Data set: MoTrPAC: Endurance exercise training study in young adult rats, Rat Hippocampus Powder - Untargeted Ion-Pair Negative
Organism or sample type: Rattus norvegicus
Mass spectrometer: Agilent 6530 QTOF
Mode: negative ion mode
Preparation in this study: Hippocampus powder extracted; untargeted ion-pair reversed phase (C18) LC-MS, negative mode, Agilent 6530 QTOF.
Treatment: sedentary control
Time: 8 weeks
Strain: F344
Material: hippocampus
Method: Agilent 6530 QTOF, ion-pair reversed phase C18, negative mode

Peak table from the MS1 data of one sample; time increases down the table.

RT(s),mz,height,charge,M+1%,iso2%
484,845.063,1.5e3,-,-,-
484,848.034,1.4e3,-,-,-
484,1082.131,1.4e3,-,-,-
484,933.301,1.3e3,-,-,-
485,826.052,2.9e3,-,-,-
485,1139.100,2.7e3,1,44,-
485,466.035,2.5e3,-,-,-
485,1126.116,2.0e3,1,59,-
485,818.059,1.8e3,-,-,-
485,1154.110,1.4e3,-,-,-
485,770.070,1.4e3,-,-,-
485,1196.080,1.2e3,1,54,-
485,825.034,1.1e3,-,-,-
485,482.005,1.0e3,-,-,-
486,902.039,1.3e3,-,-,-
486,911.027,1.1e3,-,-,-
486,839.038,1.1e3,-,-,-
487,461.981,1.3e3,-,-,-
487,785.038,1.2e3,-,-,-
488,699.074,2.0e3,1,36,-
488,463.010,1.5e3,-,-,-
488,1106.093,1.1e3,1,56,-
489,721.057,1.5e3,-,-,-
493,983.994,3.2e3,1,33,-
493,1033.987,1.1e3,-,-,-
493,422.997,1.0e3,-,-,-
494,587.005,1.1e3,-,-,-
495,554.204,1.3e3,-,-,-
497,611.143,1.2e3,-,-,-
503,116.929,9.6e2,-,-,-
504,658.260,1.0e3,-,-,-
506,130.945,1.6e3,-,-,-
506,505.000,1.5e3,-,-,-
506,132.924,1.2e3,-,-,-
509,794.059,4.0e3,-,-,-
509,516.013,3.2e3,-,-,-
509,1101.120,2.6e3,-,-,-
509,792.091,2.2e3,-,-,-
509,529.003,2.0e3,-,-,-
509,809.058,1.7e3,-,-,-
